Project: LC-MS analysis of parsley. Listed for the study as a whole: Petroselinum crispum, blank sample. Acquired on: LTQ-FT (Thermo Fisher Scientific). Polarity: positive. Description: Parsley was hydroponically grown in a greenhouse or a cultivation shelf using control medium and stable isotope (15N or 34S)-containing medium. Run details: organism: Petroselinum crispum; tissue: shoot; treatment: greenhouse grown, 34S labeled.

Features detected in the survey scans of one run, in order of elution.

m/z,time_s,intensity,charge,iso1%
952.238,3390,3.4e4,2,91
1286.284,3390,3.2e4,1,85
613.922,3390,3.1e4,-,-
183.086,3390,2.9e4,-,-
953.741,3390,2.5e4,2,62
643.643,3390,2.4e4,-,-
678.308,3392,8.9e4,1,38
581.637,3392,5.7e4,-,-
526.247,3392,5.4e4,-,-
655.144,3392,5.4e4,1,36
613.950,3392,4.5e4,-,-
690.691,3392,4.0e4,-,-
662.247,3392,3.8e4,-,-
552.558,3392,3.6e4,-,-
736.736,3392,3.6e4,-,-
634.232,3392,3.2e4,1,30
1105.082,3392,3.1e4,-,-
850.075,3392,2.7e4,-,-
552.554,3392,2.7e4,-,-
442.049,3392,2.5e4,-,-
552.564,3392,2.4e4,-,-
923.286,3394,5.4e4,1,55
581.645,3394,4.5e4,-,-
1250.318,3394,4.5e4,1,63
526.252,3394,4.4e4,-,-
271.081,3394,4.4e4,-,-
613.962,3394,4.4e4,-,-
1337.383,3394,3.2e4,1,101
480.491,3394,3.0e4,-,-
1357.410,3394,2.9e4,1,62
1296.489,3394,2.8e4,1,64
494.167,3396,6.8e4,1,28
526.258,3396,5.2e4,-,-
581.652,3396,5.1e4,-,-
650.077,3396,4.7e4,-,-
480.498,3396,3.7e4,-,-
690.704,3396,3.5e4,-,-
736.750,3396,3.4e4,-,-
471.130,3396,2.9e4,1,25
1106.356,3399,5.4e4,1,58
634.178,3401,2.5e4,-,-
865.243,3403,5.8e4,1,51
552.535,3403,4.0e4,-,-
479.156,3403,2.9e4,-,-
453.121,3403,2.8e4,-,-
559.112,3403,2.3e4,-,-
613.939,3405,6.4e4,-,-
690.683,3405,4.2e4,-,-
1105.062,3405,3.8e4,-,-
1241.324,3405,3.6e4,1,59
356.482,3405,2.9e4,-,-
581.628,3407,8.4e4,-,-
650.049,3407,8.2e4,-,-
526.236,3407,7.8e4,-,-
480.475,3407,6.1e4,-,-
437.127,3407,5.4e4,-,-
736.719,3407,5.4e4,-,-
850.058,3407,3.9e4,-,-
442.037,3407,3.6e4,-,-
409.296,3407,3.4e4,-,-
789.340,3407,3.3e4,-,-
519.114,3407,2.9e4,-,-
381.068,3407,2.8e4,-,-
334.879,3407,2.6e4,-,-
490.172,3408,1.2e5,1,27
1048.312,3408,8.9e4,1,59
703.189,3408,3.1e4,1,41
559.117,3408,3.0e4,-,-
502.313,3408,2.8e4,-,-
1227.826,3408,2.4e4,-,-
1105.044,3410,3.5e4,-,-
442.032,3410,3.1e4,-,-
359.076,3410,2.3e4,-,-
377.087,3412,1.1e5,-,-
650.040,3412,6.5e4,-,-
577.161,3412,4.4e4,-,-
409.290,3412,3.0e4,-,-
935.226,3412,2.8e4,1,50
1136.248,3412,2.6e4,-,-
356.479,3412,2.6e4,-,-
395.090,3414,1.1e5,1,25
1184.285,3414,9.2e4,1,48
1347.330,3414,7.5e4,1,77
604.204,3414,6.9e4,1,31
581.597,3414,6.8e4,-,-
526.209,3414,6.6e4,-,-
650.017,3414,5.7e4,-,-
480.453,3414,4.4e4,-,-
552.518,3414,4.4e4,-,-
576.142,3414,3.8e4,1,42
395.080,3414,3.3e4,-,-
619.186,3414,3.1e4,-,-
183.086,3414,3.0e4,-,-
502.291,3414,2.7e4,-,-
1004.568,3414,2.6e4,-,-
409.277,3414,2.6e4,-,-
356.468,3414,2.3e4,-,-
381.050,3414,2.3e4,-,-
581.621,3416,8.7e4,-,-
607.131,3416,5.7e4,1,45
1117.171,3416,4.4e4,1,73
480.468,3416,3.9e4,-,-
559.120,3416,3.2e4,-,-
442.019,3416,2.8e4,-,-
381.063,3416,2.8e4,-,-
1004.583,3416,2.8e4,-,-
334.874,3416,2.7e4,-,-
334.865,3416,2.4e4,-,-
526.230,3418,8.5e4,-,-
613.932,3418,7.5e4,-,-
625.141,3418,6.6e4,1,31
1137.322,3418,6.5e4,-,-
552.542,3418,5.8e4,-,-
1381.300,3418,4.6e4,-,-
789.132,3418,3.7e4,1,35
413.092,3418,3.2e4,1,25
954.195,3418,2.4e4,1,37
771.179,3420,5.2e4,1,41
1105.029,3420,4.1e4,-,-
850.039,3420,3.7e4,-,-
789.322,3420,3.4e4,-,-
359.077,3420,2.9e4,-,-
1155.242,3420,2.7e4,-,-
920.867,3420,2.6e4,-,-
183.086,3420,2.6e4,-,-
789.158,3422,1.0e5,1,39
581.610,3422,9.2e4,-,-
526.219,3422,9.2e4,-,-
613.920,3422,8.0e4,-,-
650.032,3422,7.8e4,-,-
480.462,3422,6.9e4,-,-
690.655,3422,6.4e4,-,-
736.696,3422,6.3e4,-,-
643.152,3422,6.3e4,-,-
552.530,3422,6.2e4,-,-
442.027,3422,4.6e4,-,-
334.869,3422,4.4e4,-,-
409.284,3422,4.4e4,-,-
381.058,3422,4.1e4,-,-
356.475,3422,3.6e4,-,-
502.302,3422,3.6e4,-,-
395.086,3422,3.6e4,-,-
315.737,3422,2.6e4,-,-
560.120,3422,2.3e4,1,24
971.249,3422,2.3e4,-,-
690.673,3424,6.0e4,-,-
437.128,3424,5.7e4,-,-
413.101,3424,5.4e4,-,-
953.192,3424,4.2e4,-,-
1105.057,3424,4.1e4,-,-
1134.193,3424,2.7e4,1,66
1004.600,3424,2.6e4,-,-
920.888,3424,2.6e4,-,-
1134.247,3426,7.3e4,1,60
480.482,3426,3.4e4,-,-
502.310,3426,2.9e4,-,-
576.187,3426,2.5e4,1,39
356.486,3426,2.4e4,-,-
442.043,3426,2.3e4,-,-
581.633,3428,5.4e4,-,-
650.058,3428,5.0e4,-,-
526.241,3428,4.5e4,-,-
613.945,3428,4.2e4,-,-
690.686,3428,3.9e4,-,-
581.127,3428,3.8e4,1,34
736.730,3428,3.5e4,-,-
480.488,3428,3.3e4,-,-
552.552,3428,3.2e4,-,-
850.071,3428,2.6e4,-,-
334.885,3428,2.4e4,-,-
586.105,3430,4.8e4,2,38
581.616,3430,4.1e4,-,-
857.190,3430,2.5e4,2,83
865.175,3432,3.8e4,2,86
1139.269,3432,2.7e4,1,57
631.278,3432,2.3e4,1,37
597.102,3434,6.4e4,-,-
578.119,3434,3.6e4,-,-
526.234,3434,3.5e4,-,-
721.199,3436,6.7e4,1,32
654.091,3436,2.4e4,1,32
183.086,3438,2.7e4,-,-
309.097,3449,4.0e4,1,14
801.224,3453,2.5e4,1,42
1191.284,3455,6.5e4,1,63
803.218,3462,6.5e4,1,45
733.197,3471,3.9e4,1,29
857.249,3473,4.6e4,1,46
835.266,3482,7.8e4,1,41
601.266,3489,7.7e4,1,31
651.155,3489,7.2e4,1,33
183.086,3489,2.5e4,-,-
439.357,3489,2.3e4,1,34
819.271,3497,5.2e4,1,42
897.317,3504,2.6e4,1,53
962.307,3508,2.6e4,1,58
309.097,3510,1.1e5,1,13
494.237,3510,8.7e4,1,20
469.236,3510,7.0e4,2,45
492.241,3510,3.7e4,1,30
